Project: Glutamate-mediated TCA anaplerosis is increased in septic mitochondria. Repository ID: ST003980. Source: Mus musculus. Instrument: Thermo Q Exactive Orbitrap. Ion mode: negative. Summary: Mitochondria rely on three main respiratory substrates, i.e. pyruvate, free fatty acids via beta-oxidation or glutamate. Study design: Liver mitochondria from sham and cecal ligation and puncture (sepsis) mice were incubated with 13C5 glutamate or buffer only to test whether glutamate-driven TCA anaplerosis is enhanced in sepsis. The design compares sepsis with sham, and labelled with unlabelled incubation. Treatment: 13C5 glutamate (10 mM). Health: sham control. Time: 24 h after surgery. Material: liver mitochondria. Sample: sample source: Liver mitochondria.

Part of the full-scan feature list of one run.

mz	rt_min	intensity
170.046	14.55	2.1e5
89.025	14.56	1.1e6
210.039	14.56	1.0e6
128.036	14.56	9.4e5
315.134	14.56	6.8e5
144.067	14.56	6.6e5
375.155	14.56	4.8e5
102.056	14.56	2.0e5
302.152	14.58	6.2e5
606.076	14.58	4.4e5
119.035	14.59	2.8e5
318.110	14.60	3.3e5
151.063	14.60	2.6e5
145.051	14.64	7.5e5
167.033	14.64	4.1e5
166.997	14.64	2.3e5
166.997	14.72	3.6e5
205.074	14.73	5.9e5
150.031	14.77	2.1e6
172.013	14.77	5.3e5
105.038	14.78	8.7e5
298.132	14.79	5.3e5
293.115	14.80	3.4e6
315.097	14.81	2.6e5
166.997	14.83	4.2e5
145.015	14.85	1.8e6
101.025	14.85	1.4e6
151.063	14.86	2.2e5
186.114	14.88	3.5e5
332.126	14.95	2.2e5
261.129	14.99	3.2e6
119.035	15.00	2.6e5
343.132	15.00	2.1e5
307.167	15.05	2.2e5
245.079	15.06	5.8e5
226.055	15.07	3.2e5
259.094	15.11	8.7e5
119.035	15.11	2.7e5
151.063	15.11	2.3e5
264.111	15.12	2.9e5
119.035	15.15	2.7e5
336.860	15.16	3.4e5
238.892	15.16	3.1e5
200.946	15.17	1.2e6
216.910	15.17	1.1e6
178.964	15.17	5.5e5
118.942	15.17	5.2e5
282.949	15.17	4.3e5
194.928	15.17	3.9e5
260.874	15.17	3.8e5
88.988	15.20	6.8e5
358.842	15.20	2.4e5
115.040	15.22	8.3e5
205.036	15.23	3.0e5
344.220	15.24	2.4e5
151.063	15.24	2.2e5
119.035	15.26	2.6e5
131.072	15.27	1.2e6
148.953	15.28	4.0e6
345.144	15.30	4.2e5
119.035	15.31	2.7e5
170.992	15.31	2.0e5
159.103	15.34	1.7e6
113.022	15.34	1.0e6
99.007	15.34	4.1e5
119.035	15.34	2.6e5
214.182	15.35	3.2e6
296.185	15.35	2.4e5
332.126	15.36	1.2e6
265.084	15.37	6.7e5
122.025	15.38	1.2e6
99.009	15.38	3.2e5
148.953	15.42	2.3e6
318.110	15.43	5.8e5
159.067	15.47	3.3e5
148.953	15.50	3.9e6
119.035	15.50	2.2e5
357.090	15.51	1.1e6
580.048	15.54	2.6e5
558.066	15.55	9.7e5
280.160	15.56	1.2e6
159.103	15.57	1.6e6
119.035	15.57	2.4e5
145.087	15.58	2.2e6
560.001	15.59	2.9e5
379.137	15.61	6.9e5
462.033	15.62	1.0e6
538.019	15.62	3.0e5
145.087	15.63	2.8e6
224.130	15.70	2.0e5
145.087	15.72	4.6e6
159.103	15.73	2.0e6
177.041	15.73	4.7e5
145.087	15.76	4.5e6
201.026	15.76	1.3e6
283.029	15.77	2.5e5
255.086	15.80	2.7e5
129.092	15.81	1.2e6
173.082	15.84	1.1e6
333.113	15.84	6.0e5
159.894	15.84	2.9e5
119.035	15.84	2.5e5
156.895	15.84	2.4e5
160.893	15.88	2.9e5
162.894	15.89	4.4e5
164.889	15.89	2.3e5
96.960	15.90	2.7e6
96.960	15.93	2.2e6
161.082	15.99	3.5e5
119.035	15.99	2.5e5
119.035	16.03	2.4e5
175.098	16.06	4.1e6
87.045	16.07	4.8e6
110.976	16.18	1.2e6
228.094	16.27	2.6e5
73.030	16.30	8.4e5
227.091	16.33	2.8e6
309.094	16.33	3.6e5
119.035	16.34	2.2e5
135.045	16.35	2.5e5
173.010	16.36	3.2e5
94.030	16.39	1.1e6
178.051	16.40	2.0e5
129.020	16.41	2.6e5
119.035	16.41	2.5e5
111.009	16.44	3.3e5
138.020	16.44	2.9e5
302.152	16.44	2.8e5
191.020	16.45	2.1e6
119.035	16.46	2.2e5
243.136	16.48	9.3e5
314.209	16.49	2.4e5
143.035	16.49	2.3e5
103.040	16.50	4.9e6
159.103	16.53	2.3e6
87.045	16.56	4.6e6
119.035	16.58	2.7e5
286.240	16.65	4.7e6
368.243	16.65	3.0e5
87.045	16.67	4.9e6
300.194	16.68	2.0e5
157.087	16.69	5.0e5
119.035	16.69	2.6e5
327.136	16.70	1.2e6
159.103	16.79	3.1e6
127.015	16.84	1.2e6
119.035	16.84	2.5e5
159.103	16.87	3.3e6
110.976	16.87	1.3e6
121.030	16.98	1.9e6
159.103	17.03	3.8e6
121.030	17.03	2.1e6
155.072	17.03	4.5e5
111.082	17.04	1.0e6
103.040	17.05	3.7e6
237.075	17.07	2.0e5
172.098	17.08	9.0e5
103.040	17.10	4.2e6
127.077	17.15	3.1e5
103.040	17.19	4.0e6
325.175	17.20	3.5e5
75.009	17.22	7.7e5
119.035	17.22	2.5e5
334.124	17.29	2.2e5
320.162	17.31	2.2e5
145.087	17.35	2.2e6
127.015	17.35	1.0e6
385.247	17.38	2.5e5
145.087	17.43	2.1e6
103.040	17.44	3.9e6
119.035	17.50	2.4e5
103.040	17.51	3.6e6
103.040	17.53	3.4e6
103.040	17.71	3.7e6
288.182	17.71	2.7e5
119.035	17.71	2.4e5
159.099	17.74	4.6e5
122.025	17.76	7.1e5
323.110	17.81	9.8e5
285.133	17.84	2.8e5
127.015	17.90	1.0e6
122.025	17.90	8.8e5
119.035	17.90	2.4e5
103.040	17.93	3.5e6
145.087	17.93	1.2e6
121.030	17.93	9.0e5
75.009	17.93	7.2e5
115.921	17.93	5.6e5
103.040	17.97	3.2e6
122.025	18.00	6.3e5
119.035	18.03	2.1e5
159.099	18.04	6.5e5
127.015	18.05	9.2e5
295.113	18.05	1.1e6
122.025	18.07	7.3e5
89.025	18.07	7.1e5
88.049	18.07	6.5e5
145.087	18.08	1.5e6
127.015	18.08	9.1e5
159.106	18.08	7.2e5
